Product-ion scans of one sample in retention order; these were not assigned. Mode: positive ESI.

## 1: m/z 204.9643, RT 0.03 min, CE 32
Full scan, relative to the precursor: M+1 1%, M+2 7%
strong (>30%): 174.9535 190.9962 192.9650
medium (5-30%): 84.9596 98.9765 118.9437 149.0246 160.9159 165.9588 168.9191 172.9864 176.9790 178.9509 186.9278 186.9657 187.0025

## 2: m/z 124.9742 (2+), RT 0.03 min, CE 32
strong (>30%): 79.0547 88.9530 97.0287 111.0235 124.9742 133.9794
medium (5-30%): 69.0341 80.0499 82.0653 88.9328 89.9399 93.0132 97.0078 97.0404 97.0643 108.0447 115.9688 128.9874

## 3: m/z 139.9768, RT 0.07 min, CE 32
strong (>30%): 74.0965
medium (5-30%): 96.0783 114.0890 130.9821
weak (<5%): 93.9364 94.0649 112.0399 112.9673 115.9697 116.9663 129.9850

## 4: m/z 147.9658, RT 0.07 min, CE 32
strong (>30%): 53.9394 103.9394 121.9503 130.0285
medium (5-30%): 70.9419 84.9597 88.9519 102.0905 106.9925 111.0225 119.9438 119.9619 120.0566 121.0280 129.9473 133.9427

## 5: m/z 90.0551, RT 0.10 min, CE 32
strong (>30%): 72.0809 72.9372
medium (5-30%): 71.9294
weak (<5%): 70.0654

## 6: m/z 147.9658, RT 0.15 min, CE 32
strong (>30%): 103.9395 121.9506 130.0295
medium (5-30%): 53.9397 69.9340 70.9422 84.9602 90.9480 91.9490 102.0926 106.9919 111.0236 119.9437 120.0563 121.0287 129.9475 130.0866 133.9415

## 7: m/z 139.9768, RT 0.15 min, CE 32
strong (>30%): 74.0965
medium (5-30%): 96.0784 114.0892 130.9818
weak (<5%): 80.9949 94.0659 96.9613 112.0394 112.0766 115.9697 122.0589 129.9855

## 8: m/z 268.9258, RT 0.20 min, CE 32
strong (>30%): 268.9242
weak (<5%): 76.4901 91.4433

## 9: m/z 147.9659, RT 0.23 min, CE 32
strong (>30%): 84.9599 103.9396 121.9507 130.0300
medium (5-30%): 53.9397 70.9420 102.0902 106.9924 111.0241 120.0577 121.0279 125.0029 129.9472 130.0864 133.9424

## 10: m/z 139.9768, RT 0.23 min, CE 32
strong (>30%): 74.0965
medium (5-30%): 96.0785 114.0896 130.9819
weak (<5%): 82.0624 112.0752 113.0348 114.1058 115.9709 116.9670 129.9861

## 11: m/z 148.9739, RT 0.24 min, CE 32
strong (>30%): 84.9598 105.9349 106.9920 111.0233 121.0283 125.0029
medium (5-30%): 55.9348 65.0387 71.9294 72.9369 78.9971 90.9475 93.0124 97.0078 121.0079 121.0626 123.9459 139.0181

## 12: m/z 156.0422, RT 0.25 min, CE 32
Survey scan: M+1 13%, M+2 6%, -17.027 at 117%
strong (>30%): 156.0421
medium (5-30%): 74.0964 91.9403 92.9480 112.0517 114.9713 116.9658 120.9428 128.0693 128.9861 130.0631 138.0549 143.0032
weak (<5%): 82.0650 84.0807 110.0583 117.9666 138.9536

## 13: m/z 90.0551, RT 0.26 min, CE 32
strong (>30%): 72.0809 72.9373
medium (5-30%): 71.9295
weak (<5%): 70.0654

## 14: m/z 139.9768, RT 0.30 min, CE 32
strong (>30%): 74.0965
medium (5-30%): 96.0784 114.0892 130.9823
weak (<5%): 74.0539 80.9443 94.0647 96.9620 107.1068 112.0395 112.0754 116.9657

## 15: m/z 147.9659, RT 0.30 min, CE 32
strong (>30%): 53.9395 84.9597 103.9398 121.9502 130.0292
medium (5-30%): 69.9339 70.9419 102.0917 102.1074 106.9916 111.0236 119.9434 121.0101 121.0286 125.0023 129.9477 130.0871 133.9417

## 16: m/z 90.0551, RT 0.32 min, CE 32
strong (>30%): 72.0809 72.9372
medium (5-30%): 71.9294
weak (<5%): 70.0654

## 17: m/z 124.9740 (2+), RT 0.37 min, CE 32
strong (>30%): 79.0543 88.9531 92.9009 97.0079 97.0283 97.0407 111.0234 124.9739 133.9799
medium (5-30%): 69.0337 82.0653 89.9400 93.0130 97.0643 107.0858 107.9504 108.0449 128.9868

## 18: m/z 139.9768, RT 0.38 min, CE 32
strong (>30%): 74.0965
medium (5-30%): 96.0784 114.0890 130.9831
weak (<5%): 94.0648 95.0238 97.9575 112.0389 112.0752 116.9658 122.0585

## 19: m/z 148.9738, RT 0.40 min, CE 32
strong (>30%): 55.9347 84.9596 105.9348 106.9921 111.0236 121.0276
medium (5-30%): 65.0387 71.9296 72.9372 78.9970 90.9468 93.0122 97.0075 121.0078 121.0635 123.9455 125.0031 139.0188

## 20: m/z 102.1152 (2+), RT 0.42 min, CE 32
strong (>30%): 58.0654 71.0731 72.0808 85.0886 112.1121
medium (5-30%): 57.0576 71.5750 84.0807
weak (<5%): 70.0656 85.5902 129.1392

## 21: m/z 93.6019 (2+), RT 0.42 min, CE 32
strong (>30%): 57.0576 71.0731 72.0810 112.1121
medium (5-30%): 58.0654 70.0652 71.5748 84.0809 85.0887
weak (<5%): 56.0501 57.5595 113.1155

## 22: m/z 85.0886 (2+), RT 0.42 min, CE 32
strong (>30%): 57.0577 70.0653 71.0731 112.1122
medium (5-30%): 55.0545 56.0496 58.0655 71.5745 85.0878 113.1156
weak (<5%): 57.5594 67.2820 71.9521 72.0808 82.0645 98.0965

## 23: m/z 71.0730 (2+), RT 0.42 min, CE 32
strong (>30%): 55.0545 56.0498 57.0576 84.0808 112.1119
medium (5-30%): 57.5592 58.0655 67.0543 68.0494 71.0738 82.0650
weak (<5%): 64.5212 80.0495 80.8092 83.0852 85.0838 102.0411 138.5730

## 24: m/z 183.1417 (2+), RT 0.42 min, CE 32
strong (>30%): 58.0654 84.0807 98.0965 112.1120 126.6072 129.1388
medium (5-30%): 69.0338 72.0810 85.0285 86.0601 97.0287 103.1229 127.0399 147.6119 155.1546 156.6173 158.0802 176.0921

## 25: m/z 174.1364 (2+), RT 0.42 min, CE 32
strong (>30%): 58.0653 84.0809 98.0965 112.1120 129.1389 158.0817 176.0920
medium (5-30%): 69.0336 72.0807 85.0294 86.0612 97.0290 103.1228 126.6093 127.0414 147.6144 155.1571 156.6199

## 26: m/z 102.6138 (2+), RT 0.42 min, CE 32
strong (>30%): 58.0654 71.0730 72.0809 85.0886 112.1122
medium (5-30%): 57.0576 71.5750 84.0807 129.1399
weak (<5%): 70.0652 73.0843 75.0911 84.9599 85.5904 113.1165

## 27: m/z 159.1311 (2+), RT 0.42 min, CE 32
strong (>30%): 98.0965 112.1123 116.9662 130.9820 144.9977 146.0815
medium (5-30%): 58.0655 72.0808 80.9451 84.0809 86.0601 98.9555 112.9716 128.0713 129.1385 141.0014 145.9684 156.9976

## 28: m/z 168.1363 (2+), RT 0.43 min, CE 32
strong (>30%): 105.9349 149.9612
medium (5-30%): 55.9347 58.0654 71.9295 72.9371 84.0808 89.9402 90.9478 98.0964 112.1122 117.9349 123.9453 128.0712 129.1391 131.9504 135.9452 146.0811

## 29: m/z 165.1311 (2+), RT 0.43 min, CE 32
strong (>30%): 74.9528 90.9479 98.0966 104.9635 112.1122 118.9428 136.9533
medium (5-30%): 56.9425 58.0654 72.9372 84.0808 88.9322 88.9683 105.9348 132.9582 146.9377 150.9688 158.0812

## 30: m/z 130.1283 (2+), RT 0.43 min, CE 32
strong (>30%): 113.1156
medium (5-30%): 58.0654 72.0809 73.0844 84.0808 84.9596 85.0842 112.1122
weak (<5%): 59.0686 71.0734 84.0446 98.0963

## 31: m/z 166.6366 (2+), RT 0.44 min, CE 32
strong (>30%): 58.0654 84.0444 84.0809 85.0887 86.0601 112.1122 129.1387 149.6100
medium (5-30%): 72.0808 84.9597 98.0602 98.0964 110.0966 115.1231 130.0500 150.1120 158.6154 187.1079

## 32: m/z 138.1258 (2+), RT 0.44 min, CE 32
strong (>30%): 58.0654 72.0809 84.0809 98.0966 112.1122 155.1547
medium (5-30%): 70.0654 71.0731 78.0810 85.0888 91.9404 95.0489 95.0857 99.6022 103.1231 121.0280 129.1392 130.0869

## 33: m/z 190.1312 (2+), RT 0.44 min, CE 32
strong (>30%): 58.0653 84.0810 98.0965 103.1230 112.1120 172.0606
medium (5-30%): 70.0651 72.0808 81.0335 86.0967 97.0289 126.0546 129.1389 144.0653 155.1548 163.6079 172.1799 172.6125

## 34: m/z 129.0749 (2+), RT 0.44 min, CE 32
strong (>30%): 112.1122
medium (5-30%): 58.0654 72.0809 84.0809

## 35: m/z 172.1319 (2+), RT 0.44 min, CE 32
strong (>30%): 72.0809 98.0965 103.1231 159.0134
medium (5-30%): 58.0654 61.0399 70.0652 80.9451 84.0808 86.0965 112.1133 115.1230 116.9662 125.0892 129.1389 133.6025 144.9972 159.9850

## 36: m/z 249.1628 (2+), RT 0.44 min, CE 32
strong (>30%): 73.0284 84.0808 110.0715 129.1026
medium (5-30%): 57.0340 60.0447 106.0494 112.1125 127.1228 129.1387 165.1320 166.0975 216.1343 239.1146 243.1339 320.1830 329.2555 347.2639

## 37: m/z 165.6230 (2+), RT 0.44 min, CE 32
strong (>30%): 84.0808 90.9479 98.0964 112.1121 118.9425
medium (5-30%): 58.0655 72.0809 72.9372 74.9529 84.0444 85.0887 86.0602 104.9634 129.1388 132.9581 136.9534 149.6103 158.0813

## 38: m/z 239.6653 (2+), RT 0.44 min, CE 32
strong (>30%): 84.0809 112.0758 126.0914 139.1231 142.0865 157.1336 160.0967 163.1081
medium (5-30%): 82.0652 96.0808 98.0963 100.0758 110.0717 112.1120 114.0919 118.0860 302.2083 322.1983

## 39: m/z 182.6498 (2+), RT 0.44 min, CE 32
strong (>30%): 58.0655 84.0807 98.0965 112.1122 126.6071 129.1386
medium (5-30%): 61.0288 69.0336 72.0808 97.0283 103.1228 105.6016 105.9348 147.6126 155.1543 156.6176 158.0806 176.0922

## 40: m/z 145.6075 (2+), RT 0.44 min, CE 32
strong (>30%): 72.0809 112.1122
medium (5-30%): 75.0919 129.1387
weak (<5%): 58.0656 84.0809

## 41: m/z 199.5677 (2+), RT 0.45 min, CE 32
strong (>30%): 74.0965 84.0810 114.0510 128.5714 187.0155
medium (5-30%): 70.0653 72.9375 99.1047 100.0755 107.0434 110.0715 112.1113 127.5635 129.1022 156.0768 159.0151 183.9129 184.9677

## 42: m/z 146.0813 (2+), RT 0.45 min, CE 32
strong (>30%): 72.0809 112.1122
medium (5-30%): 58.0654 75.0919 129.1387
weak (<5%): 84.0808

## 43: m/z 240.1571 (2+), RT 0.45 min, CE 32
strong (>30%): 84.0808 112.0757 126.0914 139.1230 157.1340 160.0970 163.1076
medium (5-30%): 73.0285 82.0650 96.0807 98.0965 100.0759 110.0718 111.0912 114.0917 118.0863 142.0862 322.1953

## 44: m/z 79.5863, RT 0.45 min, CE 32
strong (>30%): 57.0576 70.0653
medium (5-30%): 55.0546 56.0499 57.5594 58.0654 71.0735 72.0809
weak (<5%): 68.0495

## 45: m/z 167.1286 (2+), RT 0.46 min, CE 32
strong (>30%): 58.0654 84.0446 84.0809 84.9596 85.0886 86.0601 112.1123 129.1387 144.5999 149.6102 158.6155
medium (5-30%): 72.0809 98.0605 98.0969 105.9351 110.0962 130.0500 150.1111

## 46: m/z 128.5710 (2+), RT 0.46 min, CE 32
strong (>30%): 112.1122
medium (5-30%): 58.0655 72.0809 84.0808

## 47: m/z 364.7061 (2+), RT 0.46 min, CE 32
strong (>30%): 84.0808 112.1122 129.1387 227.2232 329.2550
medium (5-30%): 98.0962 127.1229 129.1054 153.1391 156.0777 201.1231 203.2228 239.2233 291.1929 293.2342 311.2439 347.2647 364.7070

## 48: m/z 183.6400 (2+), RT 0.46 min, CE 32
strong (>30%): 58.0654 84.0810 98.0965 112.1122 126.6074 129.1389
medium (5-30%): 61.0286 69.0336 72.0811 85.0286 97.0285 103.1233 147.6126 155.1546 156.6185 158.0816 172.1828 176.0919

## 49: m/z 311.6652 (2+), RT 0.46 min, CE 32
strong (>30%): 265.1366
medium (5-30%): 84.0810 127.1231 191.0524 266.1392
weak (<5%): 236.1104 283.1474

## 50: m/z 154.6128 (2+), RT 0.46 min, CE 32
strong (>30%): 98.0965 112.1123 135.9454
medium (5-30%): 55.9348 72.0810 80.9450 82.9471 84.0807 90.9479 98.9417 106.9432 107.9511 108.9592 110.0715 110.0950 116.9671 118.9423 126.9369

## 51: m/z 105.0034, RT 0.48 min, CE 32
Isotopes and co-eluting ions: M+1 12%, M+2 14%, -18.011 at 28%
strong (>30%): 68.9822 86.9927
medium (5-30%): 105.0035
weak (<5%): 69.9831

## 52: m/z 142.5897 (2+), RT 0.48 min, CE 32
strong (>30%): 84.0808 110.0714
medium (5-30%): 67.0543 83.0423 84.9438 98.9596 100.9393 111.0741 128.9334 130.0867 155.0928 156.0766
weak (<5%): 66.9332 83.0599 85.0648 85.0842 110.9230 142.5894

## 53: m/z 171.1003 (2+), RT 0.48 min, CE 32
strong (>30%): 84.0808 110.0714 156.0769 213.0983
medium (5-30%): 84.9600 88.9527 122.0716 162.5871 167.0928 178.0613 195.0879
weak (<5%): 67.0544 85.0844 89.0711 95.0606 100.0751 139.5845 150.0663

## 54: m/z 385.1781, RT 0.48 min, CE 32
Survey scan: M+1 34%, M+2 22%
strong (>30%): 271.1979
medium (5-30%): 243.2034 385.1781
weak (<5%): 241.1868 374.9418

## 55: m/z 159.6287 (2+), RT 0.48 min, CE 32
strong (>30%): 96.9627
medium (5-30%): 82.9470 98.9420 112.1123 126.9370 140.9525
weak (<5%): 64.9366 70.0288 72.0806 98.0965 108.9263 110.9417 113.0448 129.1386 131.0557 146.0814

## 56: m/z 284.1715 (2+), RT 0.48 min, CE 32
strong (>30%): 110.0715 256.9314 266.1615 284.1715
medium (5-30%): 84.0810 129.1025 130.0864 147.1131 156.0769 188.9554 228.9356 248.1503 274.9412 286.0098 302.9327
weak (<5%): 138.0666 178.8665 258.8672

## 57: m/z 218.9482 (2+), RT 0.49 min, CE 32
strong (>30%): 200.9732
medium (5-30%): 84.9598 154.9678 172.9780 182.9627 190.9886 236.9602
weak (<5%): 54.7421 138.9726 200.9403

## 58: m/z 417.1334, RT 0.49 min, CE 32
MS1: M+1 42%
strong (>30%): 256.9307 287.1755 370.9109 388.9207
medium (5-30%): 228.9360 274.9446 320.9085 417.1313
weak (<5%): 188.9185 214.9180 232.9281 238.9185 240.9540 257.9299 302.9329 371.9155 389.9230 406.9010

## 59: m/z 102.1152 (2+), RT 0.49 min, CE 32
strong (>30%): 58.0654 71.0731 72.0808 85.0886 112.1121
medium (5-30%): 57.0576 71.5749 84.0808 84.9598 129.1383
weak (<5%): 70.0652 71.9517 85.5898 113.1149

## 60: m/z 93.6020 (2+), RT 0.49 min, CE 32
strong (>30%): 57.0576 71.0731 112.1121
medium (5-30%): 58.0654 70.0654 71.5748 72.0809 84.0809 85.0887
weak (<5%): 55.0548 113.1149

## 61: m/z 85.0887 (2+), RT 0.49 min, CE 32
strong (>30%): 57.0576 70.0651 71.0731 71.9520 112.1122
medium (5-30%): 55.0547 56.0498 56.9652 58.0650 71.5748 85.0888
weak (<5%): 55.9569 57.5589 72.0812 83.0853 95.0863 102.9705

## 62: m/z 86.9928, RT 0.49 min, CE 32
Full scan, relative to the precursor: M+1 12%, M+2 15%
strong (>30%): 68.9823 86.9927
weak (<5%): 69.9831

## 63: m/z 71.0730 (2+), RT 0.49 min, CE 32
strong (>30%): 55.0545 56.0498 57.0576 84.0808 112.1123
medium (5-30%): 58.0653 67.0540 68.0493 71.0737 82.0652 83.0854
weak (<5%): 53.0384 63.1798 78.0344 91.9109

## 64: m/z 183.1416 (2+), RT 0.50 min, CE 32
strong (>30%): 58.0655 84.0808 98.0965 103.1224 112.1120 126.6075 129.1388 176.0924
medium (5-30%): 61.0286 69.0337 70.0653 72.0809 85.0287 86.0605 97.0284 147.6140 156.6180 158.0823

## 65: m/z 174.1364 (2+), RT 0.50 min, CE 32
strong (>30%): 58.0654 84.0809 98.0964 98.9596 112.1122 128.9336 129.1391 176.0914
medium (5-30%): 69.0336 72.0812 84.9439 84.9596 86.0601 97.0288 100.9389 103.1234 142.9500 158.0804

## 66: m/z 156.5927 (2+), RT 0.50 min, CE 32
strong (>30%): 70.0653 110.0715 133.5900
medium (5-30%): 60.0560 83.0605 84.9440 84.9599 88.9532 92.9499 95.0606 100.9393 104.0656 111.0785 112.0871 127.0693 128.9340 129.0872 175.1193

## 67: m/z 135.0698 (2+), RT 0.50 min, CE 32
strong (>30%): 70.9798 84.9598
medium (5-30%): 72.0810 84.0808 88.9525 88.9900 98.0969 103.0057 107.0000 116.9857
weak (<5%): 54.4139 70.0650 89.1079 95.7772 117.8270 127.1238 226.0882

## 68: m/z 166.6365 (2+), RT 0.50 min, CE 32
strong (>30%): 84.9597
medium (5-30%): 84.0444 86.0601 112.1122 129.1384 130.9652 149.6101
weak (<5%): 58.0653 84.0808 85.0887 98.0961 102.9701 103.0051 116.9856 130.0502 134.9958 148.9762 158.6156

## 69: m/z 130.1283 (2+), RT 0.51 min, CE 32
strong (>30%): 84.0809 84.9598 113.1157
medium (5-30%): 84.9279 86.9429 102.9378
weak (<5%): 71.9520 72.0807 78.5604 85.0844 85.9452 101.5630 101.9401 102.9703 112.1122

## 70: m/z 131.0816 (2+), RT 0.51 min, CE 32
strong (>30%): 84.9598
medium (5-30%): 78.5603 84.0809 84.9281 86.9429 101.5631 102.9377
weak (<5%): 64.5628 68.9323 71.9520 91.0522 102.9705 112.9218 129.1028

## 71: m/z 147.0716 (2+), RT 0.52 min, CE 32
strong (>30%): 84.0809 130.0865
medium (5-30%): 73.0845
weak (<5%): 68.9824 72.0809 110.0718 113.1157

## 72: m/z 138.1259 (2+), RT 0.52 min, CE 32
strong (>30%): 72.0809 84.0444 84.0808 84.9598 112.1122 130.0862
medium (5-30%): 58.0653 71.0730 85.0880 86.0600 88.9520 92.9493 98.0966 106.5920 121.0291 129.1031 129.1384 130.0505

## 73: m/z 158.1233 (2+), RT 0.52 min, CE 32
strong (>30%): 96.9627
medium (5-30%): 82.9470 98.9420 126.9369 140.9525
weak (<5%): 64.9366 110.9420 131.0551 144.9474

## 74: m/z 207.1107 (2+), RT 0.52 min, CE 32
strong (>30%): 84.0808 84.9597 110.0714 188.9552 192.9844
medium (5-30%): 84.0448 102.0548 130.0498 142.9500 156.0761 160.9607 161.0113 170.9440 174.9720 175.1020 179.0223 184.1081 198.1042

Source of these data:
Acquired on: Thermo Q Exactive HF-X Orbitrap
Study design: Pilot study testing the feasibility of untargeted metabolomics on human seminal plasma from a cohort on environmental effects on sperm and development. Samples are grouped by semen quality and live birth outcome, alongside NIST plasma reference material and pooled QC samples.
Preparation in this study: Seminal plasma (50 µL) extracted with methanol containing tryptophan-d5, dried, reconstituted in water-methanol; reversed-phase UPLC HSS T3 C18, Q Exactive HF-X Orbitrap.
Sample: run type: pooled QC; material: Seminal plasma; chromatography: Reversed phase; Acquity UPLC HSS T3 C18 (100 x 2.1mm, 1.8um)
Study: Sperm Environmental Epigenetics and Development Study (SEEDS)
